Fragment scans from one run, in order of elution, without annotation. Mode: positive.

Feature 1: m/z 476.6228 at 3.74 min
| m/z | rel. int. |
|---|---|
| 133.087 | 100 |
| 89.059 | 74 |
| 177.114 | 62 |
| 155.101 | 28 |
| 199.128 | 24 |
| 80.053 | 23 |
| 124.080 | 20 |
| 146.094 | 20 |
| 87.045 | 17 |
| 221.142 | 15 |
| 102.063 | 10 |
| 210.115 | 10 |
| 131.072 | 10 |
| 265.165 | 9 |
| 144.074 | 9 |
| 309.188 | 9 |
| 232.135 | 7 |
| 243.153 | 7 |

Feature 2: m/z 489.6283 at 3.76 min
| m/z | rel. int. |
|---|---|
| 89.059 | 100 |
| 133.085 | 92 |
| 177.113 | 77 |
| 155.099 | 42 |
| 102.069 | 36 |
| 144.078 | 22 |
| 166.094 | 21 |
| 254.142 | 18 |
| 124.080 | 18 |
| 199.127 | 17 |
| 221.139 | 15 |
| 388.284 | 14 |
| 178.118 | 12 |
| 210.113 | 11 |
| 487.317 | 11 |
| 232.127 | 10 |
| 243.152 | 10 |
| 137.063 | 10 |

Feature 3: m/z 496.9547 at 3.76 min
| m/z | rel. int. |
|---|---|
| 89.059 | 100 |
| 133.083 | 83 |
| 177.113 | 50 |
| 188.103 | 49 |
| 254.145 | 40 |
| 155.099 | 35 |
| 166.088 | 32 |
| 199.126 | 31 |
| 221.140 | 30 |
| 124.080 | 27 |
| 232.131 | 27 |
| 146.094 | 26 |
| 87.043 | 26 |
| 144.079 | 22 |
| 102.065 | 22 |
| 287.147 | 20 |
| 90.064 | 19 |
| 191.769 | 18 |

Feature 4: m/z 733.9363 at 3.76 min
| m/z | rel. int. |
|---|---|
| 733.934 | 100 |
| 133.086 | 79 |
| 89.058 | 58 |
| 177.112 | 54 |
| 731.461 | 52 |
| 80.054 | 30 |
| 725.929 | 25 |
| 723.452 | 19 |
| 731.968 | 18 |
| 87.043 | 16 |
| 723.949 | 16 |
| 722.956 | 16 |
| 716.377 | 15 |
| 730.404 | 15 |
| 539.153 | 14 |
| 704.400 | 13 |
| 732.409 | 13 |
| 451.111 | 13 |

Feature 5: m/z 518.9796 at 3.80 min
| m/z | rel. int. |
|---|---|
| 133.087 | 100 |
| 89.059 | 86 |
| 177.113 | 52 |
| 221.135 | 33 |
| 144.078 | 25 |
| 166.091 | 23 |
| 210.117 | 22 |
| 188.107 | 17 |
| 199.123 | 15 |
| 232.127 | 15 |
| 117.090 | 13 |
| 102.066 | 12 |
| 87.043 | 12 |
| 265.159 | 10 |
| 80.054 | 10 |
| 243.150 | 9 |
| 146.095 | 8 |
| 134.086 | 8 |

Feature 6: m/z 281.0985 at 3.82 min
| m/z | rel. int. |
|---|---|
| 202.973 | 100 |
| 161.990 | 97 |
| 145.067 | 87 |
| 107.084 | 81 |
| 139.041 | 81 |
| 221.083 | 81 |
| 217.099 | 73 |
| 253.041 | 73 |
| 159.117 | 62 |
| 139.138 | 59 |
| 179.065 | 59 |
| 97.062 | 57 |
| 215.907 | 57 |
| 166.996 | 54 |
| 209.053 | 49 |

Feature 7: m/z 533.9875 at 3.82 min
| m/z | rel. int. |
|---|---|
| 133.085 | 100 |
| 89.058 | 48 |
| 177.110 | 38 |
| 221.139 | 32 |
| 232.126 | 32 |
| 166.092 | 31 |
| 188.105 | 29 |
| 210.118 | 21 |
| 146.096 | 14 |
| 124.079 | 14 |
| 87.043 | 12 |
| 134.092 | 11 |
| 167.095 | 11 |
| 144.078 | 10 |
| 254.148 | 10 |
| 207.111 | 10 |
| 155.100 | 9 |
| 532.290 | 9 |

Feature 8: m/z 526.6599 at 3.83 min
| m/z | rel. int. |
|---|---|
| 89.059 | 100 |
| 177.112 | 76 |
| 133.084 | 64 |
| 221.142 | 61 |
| 80.054 | 38 |
| 199.124 | 29 |
| 155.095 | 27 |
| 102.068 | 24 |
| 166.090 | 20 |
| 124.080 | 20 |
| 87.042 | 17 |
| 103.038 | 14 |
| 210.116 | 14 |
| 212.127 | 14 |
| 188.101 | 13 |
| 134.081 | 11 |
| 497.347 | 11 |
| 285.848 | 11 |

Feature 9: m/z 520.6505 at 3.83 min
| m/z | rel. int. |
|---|---|
| 133.085 | 100 |
| 89.059 | 68 |
| 177.113 | 66 |
| 155.098 | 44 |
| 102.067 | 34 |
| 80.055 | 24 |
| 146.095 | 19 |
| 221.137 | 19 |
| 124.081 | 16 |
| 166.087 | 15 |
| 87.044 | 13 |
| 199.125 | 13 |
| 90.063 | 12 |
| 107.074 | 11 |
| 389.294 | 10 |
| 111.073 | 8 |
| 131.071 | 7 |
| 421.200 | 7 |

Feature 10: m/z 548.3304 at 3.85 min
| m/z | rel. int. |
|---|---|
| 133.086 | 100 |
| 89.059 | 78 |
| 177.113 | 60 |
| 232.129 | 27 |
| 221.139 | 26 |
| 87.043 | 18 |
| 210.115 | 17 |
| 166.091 | 16 |
| 144.080 | 15 |
| 168.109 | 14 |
| 309.194 | 14 |
| 102.067 | 13 |
| 188.106 | 13 |
| 146.092 | 13 |
| 124.083 | 12 |
| 545.365 | 11 |
| 199.124 | 11 |
| 287.156 | 8 |

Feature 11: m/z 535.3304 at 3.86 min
| m/z | rel. int. |
|---|---|
| 133.086 | 100 |
| 89.059 | 78 |
| 177.113 | 47 |
| 102.067 | 30 |
| 146.097 | 19 |
| 210.116 | 18 |
| 188.102 | 15 |
| 219.132 | 13 |
| 80.054 | 13 |
| 199.127 | 12 |
| 87.046 | 11 |
| 455.318 | 10 |
| 533.247 | 10 |
| 221.139 | 10 |
| 320.186 | 9 |
| 255.131 | 8 |
| 189.094 | 8 |
| 254.141 | 8 |

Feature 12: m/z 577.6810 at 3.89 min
| m/z | rel. int. |
|---|---|
| 89.060 | 100 |
| 133.087 | 77 |
| 177.111 | 65 |
| 221.143 | 48 |
| 155.099 | 27 |
| 124.080 | 19 |
| 199.126 | 18 |
| 166.090 | 17 |
| 210.118 | 16 |
| 80.054 | 15 |
| 265.164 | 15 |
| 178.117 | 14 |
| 134.089 | 14 |
| 131.069 | 13 |
| 188.104 | 12 |
| 117.090 | 12 |
| 146.093 | 11 |
| 102.070 | 11 |

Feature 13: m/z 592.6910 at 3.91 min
| m/z | rel. int. |
|---|---|
| 133.086 | 100 |
| 89.058 | 99 |
| 199.128 | 48 |
| 177.113 | 42 |
| 188.101 | 24 |
| 265.172 | 22 |
| 221.137 | 22 |
| 117.094 | 21 |
| 155.097 | 20 |
| 590.705 | 16 |
| 175.101 | 15 |
| 102.068 | 15 |
| 199.093 | 14 |
| 144.079 | 14 |
| 146.095 | 13 |
| 131.068 | 13 |
| 80.053 | 12 |
| 547.331 | 12 |

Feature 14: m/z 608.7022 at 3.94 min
| m/z | rel. int. |
|---|---|
| 133.087 | 100 |
| 89.059 | 59 |
| 177.115 | 44 |
| 265.165 | 32 |
| 221.139 | 27 |
| 199.129 | 24 |
| 102.067 | 22 |
| 155.099 | 20 |
| 117.091 | 18 |
| 303.173 | 17 |
| 243.156 | 16 |
| 190.120 | 16 |
| 124.079 | 15 |
| 295.697 | 11 |
| 146.094 | 10 |
| 266.170 | 10 |
| 87.045 | 10 |
| 133.059 | 9 |

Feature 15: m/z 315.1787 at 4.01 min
| m/z | rel. int. |
|---|---|
| 315.180 | 100 |
| 213.103 | 11 |
| 271.144 | 11 |
| 257.127 | 11 |
| 289.155 | 11 |
| 134.067 | 10 |
| 159.971 | 10 |
| 276.156 | 10 |
| 161.087 | 9 |
| 238.231 | 9 |
| 154.078 | 8 |
| 215.036 | 8 |
| 313.169 | 8 |
| 109.100 | 8 |
| 147.071 | 8 |
| 148.076 | 8 |
| 243.060 | 8 |
| 306.665 | 7 |

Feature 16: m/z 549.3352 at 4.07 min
| m/z | rel. int. |
|---|---|
| 547.315 | 100 |
| 89.059 | 65 |
| 133.087 | 44 |
| 177.113 | 33 |
| 124.081 | 24 |
| 199.131 | 21 |
| 102.069 | 20 |
| 221.146 | 19 |
| 144.072 | 15 |
| 283.174 | 15 |
| 276.833 | 14 |
| 77.891 | 13 |
| 155.095 | 13 |
| 132.964 | 13 |
| 193.109 | 12 |
| 340.675 | 12 |
| 103.037 | 11 |
| 546.363 | 11 |

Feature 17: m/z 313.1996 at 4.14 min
| m/z | rel. int. |
|---|---|
| 313.200 | 100 |
| 95.085 | 13 |
| 222.120 | 13 |
| 231.181 | 12 |
| 311.144 | 12 |
| 109.064 | 11 |
| 99.117 | 10 |
| 189.164 | 10 |
| 139.111 | 9 |
| 165.160 | 9 |
| 115.052 | 9 |
| 246.173 | 8 |
| 307.149 | 8 |
| 130.160 | 7 |
| 107.083 | 6 |
| 311.085 | 6 |
| 273.146 | 6 |
| 295.152 | 6 |

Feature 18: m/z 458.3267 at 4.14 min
| m/z | rel. int. |
|---|---|
| 458.327 | 100 |
| 177.117 | 13 |
| 273.179 | 11 |
| 257.195 | 11 |
| 194.987 | 10 |
| 399.235 | 10 |
| 166.091 | 10 |
| 354.151 | 10 |
| 211.018 | 10 |
| 353.253 | 10 |
| 260.099 | 9 |
| 353.975 | 9 |
| 201.115 | 9 |
| 415.176 | 9 |
| 313.148 | 8 |
| 389.272 | 8 |
| 401.997 | 8 |
| 421.286 | 8 |

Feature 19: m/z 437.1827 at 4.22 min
| m/z | rel. int. |
|---|---|
| 437.179 | 100 |
| 235.133 | 29 |
| 377.157 | 26 |
| 317.136 | 7 |
| 379.167 | 7 |
| 378.171 | 5 |
| 397.312 | 5 |
| 381.293 | 5 |
| 286.116 | 5 |
| 317.165 | 5 |
| 139.184 | 5 |
| 166.086 | 5 |
| 213.070 | 4 |
| 351.216 | 4 |
| 105.069 | 4 |
| 310.202 | 4 |
| 327.163 | 4 |
| 273.152 | 4 |

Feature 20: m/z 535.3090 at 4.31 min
| m/z | rel. int. |
|---|---|
| 535.305 | 100 |
| 133.086 | 12 |
| 89.061 | 9 |
| 102.067 | 7 |
| 214.115 | 7 |
| 297.141 | 7 |
| 265.140 | 6 |
| 519.903 | 5 |
| 533.189 | 5 |
| 177.112 | 5 |
| 132.085 | 5 |
| 403.196 | 5 |
| 533.297 | 5 |
| 370.090 | 4 |
| 488.822 | 4 |
| 494.461 | 4 |
| 144.078 | 4 |
| 168.103 | 4 |

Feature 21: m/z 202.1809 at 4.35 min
| m/z | rel. int. |
|---|---|
| 202.183 | 100 |
| 174.183 | 26 |
| 185.015 | 7 |
| 139.006 | 6 |
| 135.011 | 5 |
| 185.172 | 5 |
| 126.137 | 5 |
| 178.966 | 4 |
| 192.097 | 4 |

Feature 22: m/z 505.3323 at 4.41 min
| m/z | rel. int. |
|---|---|
| 505.334 | 100 |
| 503.329 | 4 |
| 477.261 | 4 |
| 133.082 | 3 |
| 230.162 | 3 |
| 253.130 | 3 |
| 380.225 | 3 |
| 337.177 | 3 |
| 330.151 | 3 |
| 502.328 | 3 |
| 229.119 | 2 |
| 311.188 | 2 |
| 456.207 | 2 |
| 86.057 | 2 |
| 102.069 | 2 |
| 167.112 | 2 |
| 243.143 | 2 |
| 323.174 | 2 |

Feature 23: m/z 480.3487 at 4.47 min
| m/z | rel. int. |
|---|---|
| 480.349 | 100 |
| 478.334 | 9 |
| 117.095 | 2 |
| 304.670 | 2 |
| 136.922 | 2 |
| 251.185 | 2 |
| 364.272 | 2 |
| 392.770 | 1 |
| 225.148 | 1 |
| 137.132 | 1 |
| 278.115 | 1 |
| 371.098 | 1 |
| 438.694 | 1 |
| 117.864 | 1 |
| 175.129 | 1 |
| 418.964 | 1 |
| 115.075 | 1 |
| 177.012 | 1 |

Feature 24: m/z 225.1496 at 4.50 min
| m/z | rel. int. |
|---|---|
| 225.150 | 100 |
| 121.064 | 17 |
| 165.056 | 12 |
| 173.067 | 11 |
| 161.970 | 8 |
| 195.108 | 8 |
| 198.957 | 8 |
| 93.067 | 8 |
| 203.109 | 8 |
| 115.961 | 8 |
| 168.078 | 7 |
| 180.947 | 7 |
| 177.978 | 6 |
| 179.018 | 6 |

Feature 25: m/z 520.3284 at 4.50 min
| m/z | rel. int. |
|---|---|
| 520.332 | 100 |
| 229.159 | 20 |
| 121.103 | 18 |
| 133.085 | 17 |
| 155.098 | 14 |
| 372.276 | 14 |
| 421.262 | 13 |
| 166.087 | 13 |
| 504.325 | 13 |
| 485.304 | 13 |
| 371.260 | 12 |
| 390.086 | 12 |
| 430.296 | 12 |
| 487.346 | 12 |
| 124.083 | 12 |
| 137.096 | 12 |
| 199.112 | 12 |
| 254.191 | 12 |

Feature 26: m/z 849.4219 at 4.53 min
| m/z | rel. int. |
|---|---|
| 849.419 | 100 |
| 347.095 | 13 |
| 453.341 | 12 |
| 738.734 | 11 |
| 153.070 | 9 |
| 457.334 | 9 |
| 365.105 | 9 |
| 642.331 | 9 |
| 458.348 | 8 |
| 211.171 | 8 |
| 589.303 | 8 |
| 128.959 | 8 |
| 746.548 | 8 |
| 778.438 | 8 |
| 846.006 | 8 |
| 226.047 | 7 |
| 845.944 | 7 |
| 181.127 | 7 |

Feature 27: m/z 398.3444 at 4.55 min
| m/z | rel. int. |
|---|---|
| 398.342 | 100 |
| 396.325 | 3 |
| 367.000 | 1 |
| 166.161 | 1 |
| 336.983 | 1 |
| 346.989 | 1 |
| 396.151 | 1 |
| 382.263 | 1 |
| 396.266 | 1 |
| 363.222 | 1 |
| 147.116 | 1 |
| 281.178 | 1 |
| 184.121 | 1 |
| 224.948 | 1 |
| 155.968 | 1 |
| 334.802 | 1 |
| 339.245 | 1 |
| 379.317 | 1 |

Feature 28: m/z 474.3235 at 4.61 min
| m/z | rel. int. |
|---|---|
| 474.326 | 100 |
| 472.334 | 17 |
| 86.061 | 16 |
| 439.284 | 13 |
| 472.274 | 11 |
| 358.175 | 11 |
| 444.317 | 11 |
| 422.298 | 10 |
| 457.302 | 10 |
| 389.050 | 9 |
| 421.281 | 9 |
| 422.984 | 9 |
| 193.916 | 8 |
| 201.158 | 8 |
| 456.346 | 8 |
| 143.088 | 8 |
| 237.169 | 8 |
| 293.239 | 8 |

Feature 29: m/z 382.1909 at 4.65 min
| m/z | rel. int. |
|---|---|
| 382.192 | 100 |
| 321.167 | 76 |
| 121.102 | 70 |
| 261.145 | 41 |
| 161.136 | 27 |
| 322.170 | 17 |
| 380.308 | 15 |
| 323.136 | 13 |
| 95.084 | 12 |
| 91.943 | 11 |
| 201.123 | 11 |
| 339.191 | 10 |
| 119.085 | 9 |
| 157.084 | 9 |
| 145.107 | 9 |
| 287.828 | 8 |
| 179.130 | 8 |
| 203.100 | 8 |

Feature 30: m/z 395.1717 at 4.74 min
| m/z | rel. int. |
|---|---|
| 395.174 | 100 |
| 119.083 | 12 |
| 335.147 | 11 |
| 85.100 | 9 |
| 91.056 | 9 |
| 135.115 | 9 |
| 93.069 | 8 |
| 149.133 | 8 |
| 324.684 | 8 |
| 97.065 | 8 |
| 227.205 | 8 |
| 393.146 | 8 |
| 209.035 | 7 |
| 331.887 | 7 |
| 120.090 | 7 |
| 229.089 | 7 |
| 238.187 | 7 |
| 314.178 | 7 |

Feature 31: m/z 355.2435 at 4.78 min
| m/z | rel. int. |
|---|---|
| 355.247 | 100 |
| 293.148 | 12 |
| 237.258 | 10 |
| 271.081 | 9 |
| 197.132 | 9 |
| 125.137 | 9 |
| 121.067 | 9 |
| 299.196 | 8 |
| 353.225 | 8 |
| 177.161 | 7 |
| 219.173 | 7 |
| 340.224 | 7 |
| 221.137 | 7 |
| 255.162 | 7 |
| 345.006 | 7 |
| 140.069 | 6 |
| 173.132 | 6 |
| 185.028 | 6 |

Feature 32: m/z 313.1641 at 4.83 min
| m/z | rel. int. |
|---|---|
| 313.160 | 100 |
| 209.114 | 17 |
| 255.127 | 11 |
| 237.112 | 10 |
| 251.127 | 8 |
| 296.257 | 8 |
| 107.087 | 7 |
| 228.081 | 6 |
| 146.106 | 6 |
| 128.062 | 5 |
| 213.139 | 5 |
| 225.126 | 5 |
| 237.164 | 5 |
| 245.138 | 5 |
| 285.117 | 5 |
| 93.068 | 4 |
| 195.133 | 4 |
| 276.207 | 4 |

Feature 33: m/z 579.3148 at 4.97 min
| m/z | rel. int. |
|---|---|
| 579.313 | 100 |
| 577.328 | 47 |
| 133.084 | 10 |
| 89.062 | 8 |
| 561.331 | 6 |
| 401.294 | 6 |
| 576.342 | 6 |
| 295.178 | 6 |
| 483.315 | 5 |
| 254.141 | 5 |
| 191.098 | 5 |
| 484.324 | 5 |
| 171.137 | 4 |
| 501.292 | 4 |
| 557.185 | 4 |
| 117.059 | 4 |
| 314.192 | 4 |
| 561.374 | 4 |

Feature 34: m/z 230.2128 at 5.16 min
| m/z | rel. int. |
|---|---|
| 230.211 | 100 |
| 202.214 | 36 |
| 212.044 | 10 |
| 212.200 | 8 |
| 119.084 | 6 |
| 213.180 | 5 |

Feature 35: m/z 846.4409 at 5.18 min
| m/z | rel. int. |
|---|---|
| 415.211 | 100 |
| 119.086 | 59 |
| 416.218 | 27 |
| 432.239 | 24 |
| 135.078 | 15 |
| 437.201 | 10 |
| 282.139 | 8 |
| 843.496 | 5 |
| 357.152 | 5 |
| 133.064 | 5 |
| 281.141 | 5 |
| 129.054 | 4 |
| 513.267 | 4 |
| 181.104 | 4 |
| 560.327 | 4 |
| 120.096 | 4 |
| 309.189 | 4 |
| 252.132 | 3 |

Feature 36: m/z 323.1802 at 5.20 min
| m/z | rel. int. |
|---|---|
| 323.181 | 100 |
| 263.166 | 40 |
| 155.031 | 18 |
| 205.158 | 12 |
| 303.182 | 9 |
| 95.054 | 8 |
| 207.003 | 8 |
| 221.160 | 8 |
| 321.239 | 7 |
| 163.146 | 7 |
| 278.141 | 6 |
| 277.130 | 6 |
| 181.161 | 6 |
| 244.190 | 5 |
| 189.160 | 5 |
| 185.144 | 4 |
| 171.134 | 4 |
| 183.141 | 4 |

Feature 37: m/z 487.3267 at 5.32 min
| m/z | rel. int. |
|---|---|
| 487.324 | 100 |
| 413.255 | 33 |
| 444.151 | 24 |
| 293.213 | 20 |
| 437.184 | 13 |
| 442.198 | 13 |
| 233.196 | 12 |
| 353.224 | 12 |
| 147.114 | 11 |
| 187.111 | 11 |
| 159.116 | 10 |
| 245.191 | 10 |
| 187.150 | 8 |
| 188.104 | 8 |
| 407.131 | 8 |
| 247.185 | 8 |
| 115.051 | 7 |
| 231.176 | 7 |

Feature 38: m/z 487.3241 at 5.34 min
| m/z | rel. int. |
|---|---|
| 487.320 | 100 |
| 444.153 | 32 |
| 175.149 | 28 |
| 187.149 | 25 |
| 147.118 | 24 |
| 171.116 | 19 |
| 145.103 | 18 |
| 437.183 | 14 |
| 293.216 | 14 |
| 421.133 | 14 |
| 233.186 | 13 |
| 417.107 | 12 |
| 419.176 | 11 |
| 367.211 | 11 |
| 485.303 | 11 |
| 231.182 | 11 |
| 413.252 | 11 |
| 426.137 | 11 |

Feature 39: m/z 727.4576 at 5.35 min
| m/z | rel. int. |
|---|---|
| 415.283 | 100 |
| 416.286 | 31 |
| 433.292 | 20 |
| 357.281 | 12 |
| 434.297 | 9 |
| 725.333 | 7 |
| 323.261 | 4 |
| 335.171 | 4 |
| 415.220 | 3 |
| 337.237 | 3 |
| 359.286 | 3 |
| 667.299 | 3 |
| 413.270 | 3 |
| 410.330 | 3 |
| 149.096 | 3 |
| 399.326 | 3 |
| 723.316 | 3 |
| 417.275 | 3 |

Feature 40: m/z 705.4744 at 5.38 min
| m/z | rel. int. |
|---|---|
| 357.278 | 100 |
| 355.264 | 79 |
| 373.273 | 65 |
| 374.279 | 26 |
| 337.252 | 23 |
| 356.268 | 21 |
| 358.282 | 19 |
| 339.271 | 10 |
| 375.288 | 9 |
| 338.258 | 8 |
| 319.242 | 7 |
| 213.164 | 7 |
| 135.117 | 6 |
| 247.170 | 5 |
| 215.177 | 4 |
| 119.084 | 3 |
| 321.252 | 3 |
| 243.210 | 3 |

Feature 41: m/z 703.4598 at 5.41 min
| m/z | rel. int. |
|---|---|
| 355.263 | 100 |
| 373.273 | 97 |
| 337.253 | 34 |
| 356.265 | 31 |
| 374.277 | 22 |
| 357.278 | 13 |
| 338.257 | 10 |
| 345.206 | 7 |
| 261.183 | 7 |
| 247.169 | 6 |
| 207.139 | 5 |
| 183.119 | 5 |
| 147.117 | 5 |
| 241.195 | 5 |
| 161.133 | 5 |
| 358.284 | 5 |
| 213.163 | 4 |
| 255.171 | 4 |

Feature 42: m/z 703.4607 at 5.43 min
| m/z | rel. int. |
|---|---|
| 355.263 | 100 |
| 373.271 | 63 |
| 337.254 | 38 |
| 356.267 | 28 |
| 225.164 | 27 |
| 285.190 | 19 |
| 374.278 | 19 |
| 357.150 | 17 |
| 645.308 | 15 |
| 319.241 | 14 |
| 357.273 | 13 |
| 371.161 | 11 |
| 338.256 | 8 |
| 345.211 | 8 |
| 213.164 | 8 |
| 159.118 | 8 |
| 215.182 | 7 |
| 283.209 | 7 |

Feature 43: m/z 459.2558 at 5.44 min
| m/z | rel. int. |
|---|---|
| 459.251 | 100 |
| 239.171 | 16 |
| 435.211 | 15 |
| 443.299 | 15 |
| 171.137 | 14 |
| 457.242 | 11 |
| 241.160 | 10 |
| 268.227 | 9 |
| 355.243 | 9 |
| 196.992 | 9 |
| 160.118 | 9 |
| 187.154 | 9 |
| 273.256 | 9 |
| 327.013 | 9 |
| 398.121 | 9 |
| 343.140 | 8 |
| 361.051 | 8 |
| 417.133 | 8 |

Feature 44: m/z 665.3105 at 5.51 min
| m/z | rel. int. |
|---|---|
| 357.155 | 100 |
| 663.325 | 85 |
| 336.162 | 75 |
| 444.261 | 67 |
| 177.116 | 53 |
| 394.957 | 53 |
| 337.175 | 52 |
| 525.286 | 52 |
| 209.895 | 51 |
| 251.198 | 47 |
| 334.702 | 47 |
| 532.242 | 47 |
| 87.045 | 46 |
| 335.172 | 46 |
| 547.294 | 44 |
| 585.322 | 44 |
| 605.298 | 44 |
| 387.132 | 43 |

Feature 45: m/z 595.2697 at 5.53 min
| m/z | rel. int. |
|---|---|
| 595.273 | 100 |
| 535.240 | 22 |
| 415.211 | 22 |
| 89.061 | 14 |
| 537.277 | 14 |
| 593.370 | 13 |
| 536.251 | 10 |
| 199.116 | 9 |
| 581.276 | 9 |
| 475.244 | 8 |
| 536.096 | 8 |
| 537.317 | 8 |
| 173.131 | 7 |
| 515.292 | 7 |
| 263.164 | 7 |
| 432.211 | 7 |
| 161.994 | 6 |
| 185.084 | 6 |

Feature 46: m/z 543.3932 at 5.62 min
| m/z | rel. int. |
|---|---|
| 199.169 | 100 |
| 525.363 | 18 |
| 200.174 | 11 |
| 543.392 | 7 |
| 526.367 | 6 |
| 133.086 | 4 |
| 89.060 | 3 |

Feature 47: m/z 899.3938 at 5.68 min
| m/z | rel. int. |
|---|---|
| 899.398 | 100 |
| 897.414 | 43 |
| 839.364 | 27 |
| 397.237 | 13 |
| 133.088 | 12 |
| 335.239 | 11 |
| 840.353 | 9 |
| 539.270 | 9 |
| 779.357 | 9 |
| 895.460 | 9 |
| 277.195 | 9 |
| 183.117 | 8 |
| 479.241 | 8 |
| 719.337 | 8 |
| 199.107 | 8 |
| 397.475 | 7 |
| 167.085 | 7 |
| 419.239 | 7 |

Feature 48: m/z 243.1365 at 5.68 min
| m/z | rel. int. |
|---|---|
| 243.135 | 100 |
| 86.105 | 33 |
| 99.121 | 33 |
| 113.131 | 28 |
| 165.165 | 27 |
| 226.177 | 22 |
| 83.084 | 19 |

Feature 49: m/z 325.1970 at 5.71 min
| m/z | rel. int. |
|---|---|
| 325.199 | 100 |
| 163.112 | 10 |
| 149.032 | 8 |
| 131.105 | 7 |
| 294.124 | 6 |
| 209.115 | 6 |
| 93.070 | 5 |
| 145.100 | 5 |
| 171.011 | 5 |
| 105.033 | 5 |
| 265.177 | 5 |
| 285.143 | 5 |
| 104.063 | 5 |
| 133.100 | 4 |

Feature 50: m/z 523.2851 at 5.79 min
| m/z | rel. int. |
|---|---|
| 523.287 | 100 |
| 465.254 | 35 |
| 463.267 | 29 |
| 403.247 | 25 |
| 203.179 | 23 |
| 405.223 | 22 |
| 521.265 | 17 |
| 443.261 | 16 |
| 209.115 | 15 |
| 383.239 | 12 |
| 343.227 | 11 |
| 345.200 | 9 |
| 285.185 | 8 |
| 406.222 | 8 |
| 466.249 | 7 |
| 81.067 | 6 |
| 122.104 | 6 |
| 444.265 | 6 |

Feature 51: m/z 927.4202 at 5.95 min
| m/z | rel. int. |
|---|---|
| 927.425 | 100 |
| 925.446 | 93 |
| 867.413 | 24 |
| 865.422 | 14 |
| 805.393 | 14 |
| 807.362 | 13 |
| 687.330 | 13 |
| 747.356 | 13 |
| 869.396 | 12 |
| 868.430 | 12 |
| 93.072 | 11 |
| 567.305 | 11 |
| 868.386 | 10 |
| 808.364 | 10 |
| 301.168 | 9 |
| 924.429 | 9 |
| 426.277 | 9 |
| 223.128 | 8 |

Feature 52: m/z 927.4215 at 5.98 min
| m/z | rel. int. |
|---|---|
| 927.428 | 100 |
| 925.448 | 60 |
| 867.408 | 12 |
| 865.428 | 12 |
| 627.306 | 10 |
| 687.336 | 8 |
| 747.361 | 8 |
| 207.117 | 8 |
| 745.365 | 7 |
| 426.278 | 7 |
| 807.362 | 7 |
| 622.331 | 6 |
| 199.147 | 6 |
| 924.580 | 6 |
| 195.115 | 6 |
| 568.296 | 6 |
| 807.541 | 6 |
| 135.078 | 6 |

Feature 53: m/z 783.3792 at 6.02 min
| m/z | rel. int. |
|---|---|
| 783.382 | 100 |
| 781.400 | 90 |
| 721.380 | 30 |
| 723.360 | 30 |
| 780.387 | 21 |
| 779.376 | 17 |
| 663.334 | 16 |
| 543.299 | 14 |
| 781.523 | 11 |
| 147.119 | 11 |
| 724.400 | 11 |
| 161.130 | 10 |
| 781.113 | 10 |
| 335.323 | 9 |
| 483.299 | 9 |
| 544.295 | 9 |
| 719.359 | 8 |
| 202.171 | 8 |

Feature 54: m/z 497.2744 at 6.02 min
| m/z | rel. int. |
|---|---|
| 497.268 | 100 |
| 437.244 | 14 |
| 135.118 | 13 |
| 279.165 | 13 |
| 495.257 | 10 |
| 495.286 | 9 |
| 321.162 | 7 |
| 377.231 | 7 |
| 378.223 | 7 |
| 227.195 | 6 |
| 451.204 | 6 |
| 317.209 | 6 |
| 177.116 | 5 |
| 167.081 | 5 |
| 183.135 | 5 |
| 247.185 | 5 |
| 205.202 | 5 |
| 253.004 | 5 |

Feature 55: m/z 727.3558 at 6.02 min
| m/z | rel. int. |
|---|---|
| 727.354 | 100 |
| 385.181 | 95 |
| 386.184 | 26 |
| 89.058 | 20 |
| 403.185 | 19 |
| 371.250 | 14 |
| 724.366 | 12 |
| 133.087 | 12 |
| 667.323 | 12 |
| 297.252 | 11 |
| 171.123 | 10 |
| 317.861 | 10 |
| 673.376 | 9 |
| 688.749 | 9 |
| 385.135 | 9 |
| 551.323 | 9 |
| 649.458 | 9 |
| 166.092 | 9 |

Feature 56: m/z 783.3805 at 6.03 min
| m/z | rel. int. |
|---|---|
| 783.378 | 100 |
| 781.394 | 60 |
| 721.379 | 21 |
| 661.352 | 19 |
| 723.349 | 18 |
| 663.357 | 13 |
| 483.281 | 12 |
| 779.379 | 12 |
| 722.378 | 11 |
| 171.139 | 10 |
| 423.263 | 10 |
| 780.408 | 9 |
| 541.316 | 8 |
| 543.291 | 8 |
| 664.328 | 7 |
| 601.331 | 7 |
| 604.339 | 7 |
| 724.371 | 7 |

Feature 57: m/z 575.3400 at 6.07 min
| m/z | rel. int. |
|---|---|
| 575.341 | 100 |
| 89.057 | 13 |
| 177.113 | 5 |
| 221.135 | 4 |
| 573.373 | 4 |
| 572.325 | 4 |
| 201.167 | 4 |
| 187.088 | 4 |
| 200.177 | 3 |
| 243.154 | 3 |
| 283.177 | 3 |
| 524.856 | 3 |
| 178.116 | 3 |
| 191.772 | 3 |
| 534.840 | 3 |
| 174.137 | 3 |
| 303.313 | 3 |
| 347.012 | 3 |

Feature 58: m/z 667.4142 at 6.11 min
| m/z | rel. int. |
|---|---|
| 133.085 | 100 |
| 667.406 | 92 |
| 665.757 | 87 |
| 89.059 | 65 |
| 665.426 | 61 |
| 177.112 | 56 |
| 221.141 | 54 |
| 451.231 | 51 |
| 166.090 | 44 |
| 407.207 | 36 |
| 85.100 | 35 |
| 660.091 | 33 |
| 254.145 | 33 |
| 124.081 | 32 |
| 131.068 | 28 |
| 247.206 | 24 |
| 659.749 | 22 |
| 291.232 | 22 |

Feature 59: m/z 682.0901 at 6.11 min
| m/z | rel. int. |
|---|---|
| 133.085 | 100 |
| 682.083 | 92 |
| 89.059 | 81 |
| 680.433 | 76 |
| 680.103 | 66 |
| 177.111 | 62 |
| 676.070 | 26 |
| 87.044 | 26 |
| 166.089 | 23 |
| 407.201 | 22 |
| 495.254 | 22 |
| 674.424 | 20 |
| 144.079 | 20 |
| 247.203 | 19 |
| 254.143 | 19 |
| 385.182 | 18 |
| 287.182 | 18 |
| 679.410 | 18 |

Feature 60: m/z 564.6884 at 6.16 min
| m/z | rel. int. |
|---|---|
| 133.085 | 100 |
| 89.059 | 77 |
| 177.113 | 44 |
| 221.140 | 38 |
| 85.100 | 35 |
| 121.066 | 28 |
| 291.232 | 27 |
| 188.104 | 24 |
| 564.683 | 23 |
| 247.207 | 21 |
| 232.128 | 21 |
| 210.119 | 20 |
| 87.045 | 18 |
| 124.080 | 18 |
| 127.149 | 18 |
| 165.091 | 17 |
| 166.091 | 17 |
| 495.256 | 16 |

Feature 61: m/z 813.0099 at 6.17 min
| m/z | rel. int. |
|---|---|
| 813.012 | 100 |
| 811.036 | 50 |
| 133.087 | 47 |
| 810.535 | 44 |
| 177.113 | 29 |
| 89.059 | 27 |
| 247.204 | 23 |
| 227.203 | 20 |
| 291.232 | 20 |
| 221.140 | 18 |
| 265.167 | 12 |
| 87.043 | 12 |
| 243.154 | 10 |
| 121.063 | 9 |
| 175.098 | 9 |
| 199.126 | 8 |
| 811.428 | 8 |
| 451.230 | 8 |

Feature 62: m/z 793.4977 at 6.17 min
| m/z | rel. int. |
|---|---|
| 790.999 | 100 |
| 791.499 | 81 |
| 133.087 | 34 |
| 177.113 | 26 |
| 227.202 | 26 |
| 89.060 | 23 |
| 247.205 | 12 |
| 221.140 | 11 |
| 243.155 | 11 |
| 790.561 | 9 |
| 789.525 | 8 |
| 175.098 | 8 |
| 782.483 | 8 |
| 291.232 | 7 |
| 782.981 | 7 |
| 265.164 | 7 |
| 87.043 | 6 |
| 85.100 | 6 |

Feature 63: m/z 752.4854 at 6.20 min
| m/z | rel. int. |
|---|---|
| 752.486 | 100 |
| 749.451 | 17 |
| 749.952 | 16 |
| 750.454 | 8 |
| 133.086 | 4 |
| 551.307 | 3 |
| 750.951 | 3 |
| 89.059 | 3 |
| 227.202 | 2 |
| 177.113 | 2 |
| 228.206 | 2 |

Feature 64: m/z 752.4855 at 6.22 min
| m/z | rel. int. |
|---|---|
| 752.486 | 100 |
| 749.951 | 7 |
| 749.451 | 7 |
| 750.451 | 4 |
| 551.304 | 3 |
| 133.086 | 2 |
| 227.201 | 2 |
| 228.205 | 2 |
| 749.537 | 1 |

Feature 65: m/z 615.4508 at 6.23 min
| m/z | rel. int. |
|---|---|
| 227.201 | 100 |
| 228.204 | 15 |
| 615.451 | 14 |
| 597.424 | 14 |
| 133.086 | 5 |
| 598.424 | 5 |
| 89.059 | 5 |
| 177.112 | 3 |

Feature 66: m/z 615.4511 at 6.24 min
| m/z | rel. int. |
|---|---|
| 227.201 | 100 |
| 615.451 | 22 |
| 597.421 | 20 |
| 228.204 | 15 |
| 598.424 | 7 |
| 133.086 | 6 |
| 89.059 | 4 |
| 177.112 | 3 |

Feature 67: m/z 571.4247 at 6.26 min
| m/z | rel. int. |
|---|---|
| 227.201 | 100 |
| 553.395 | 23 |
| 571.424 | 15 |
| 228.204 | 15 |
| 554.399 | 8 |
| 133.086 | 5 |
| 89.059 | 4 |
| 177.113 | 3 |

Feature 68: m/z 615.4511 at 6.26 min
| m/z | rel. int. |
|---|---|
| 227.201 | 100 |
| 228.204 | 15 |
| 615.451 | 14 |
| 597.422 | 12 |
| 133.086 | 5 |
| 89.060 | 5 |
| 598.425 | 5 |
| 177.112 | 2 |

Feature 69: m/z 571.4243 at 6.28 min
| m/z | rel. int. |
|---|---|
| 227.201 | 100 |
| 553.395 | 16 |
| 228.204 | 15 |
| 571.424 | 11 |
| 554.398 | 5 |
| 133.086 | 4 |
| 89.059 | 4 |

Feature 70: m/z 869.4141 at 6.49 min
| m/z | rel. int. |
|---|---|
| 869.416 | 100 |
| 867.434 | 45 |
| 810.404 | 17 |
| 689.359 | 12 |
| 807.422 | 11 |
| 135.118 | 10 |
| 749.371 | 9 |
| 809.393 | 9 |
| 750.366 | 8 |
| 131.088 | 8 |
| 227.203 | 7 |
| 307.238 | 7 |
| 133.085 | 6 |
| 305.249 | 6 |
| 159.118 | 6 |
| 509.278 | 6 |
| 175.094 | 6 |
| 665.361 | 6 |

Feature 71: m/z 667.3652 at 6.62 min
| m/z | rel. int. |
|---|---|
| 667.368 | 100 |
| 227.200 | 48 |
| 607.348 | 33 |
| 547.321 | 18 |
| 487.304 | 15 |
| 665.385 | 13 |
| 228.204 | 11 |
| 608.355 | 11 |
| 548.337 | 9 |
| 664.417 | 9 |
| 89.060 | 8 |
| 325.276 | 8 |
| 133.088 | 7 |
| 138.137 | 5 |
| 488.306 | 5 |
| 427.288 | 5 |
| 605.381 | 4 |
| 664.375 | 4 |

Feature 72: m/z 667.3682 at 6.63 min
| m/z | rel. int. |
|---|---|
| 667.367 | 100 |
| 227.201 | 46 |
| 607.348 | 26 |
| 487.307 | 12 |
| 665.389 | 12 |
| 547.326 | 9 |
| 608.348 | 8 |
| 427.281 | 7 |
| 605.370 | 6 |
| 664.384 | 6 |
| 325.273 | 5 |
| 548.318 | 5 |
| 80.056 | 4 |
| 664.476 | 4 |
| 177.114 | 4 |
| 545.347 | 4 |
| 133.087 | 4 |
| 486.320 | 4 |

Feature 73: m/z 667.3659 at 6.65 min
| m/z | rel. int. |
|---|---|
| 667.368 | 100 |
| 227.202 | 42 |
| 665.388 | 33 |
| 607.350 | 23 |
| 547.322 | 17 |
| 133.087 | 11 |
| 325.274 | 11 |
| 487.310 | 10 |
| 664.452 | 9 |
| 427.283 | 9 |
| 664.405 | 7 |
| 485.331 | 6 |
| 545.351 | 6 |
| 605.357 | 6 |
| 664.360 | 5 |
| 285.256 | 5 |
| 228.204 | 5 |
| 608.353 | 4 |

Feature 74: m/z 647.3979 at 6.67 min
| m/z | rel. int. |
|---|---|
| 647.398 | 100 |
| 644.440 | 4 |
| 345.277 | 2 |
| 325.278 | 2 |
| 228.202 | 2 |
| 645.406 | 2 |
| 227.200 | 2 |
| 285.257 | 2 |
| 229.205 | 2 |
| 465.322 | 1 |
| 643.451 | 1 |
| 585.364 | 1 |
| 201.158 | 1 |
| 405.307 | 1 |
| 109.100 | 1 |
| 149.134 | 1 |
| 89.058 | 1 |
| 635.390 | 1 |

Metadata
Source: Homo sapiens
Mass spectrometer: maXis impact HD
This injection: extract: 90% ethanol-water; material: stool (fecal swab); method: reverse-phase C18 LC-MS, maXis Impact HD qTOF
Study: American Gut Phase 1 - Metabolomics
Tags: human, stool, fecal, metabolome
MassIVE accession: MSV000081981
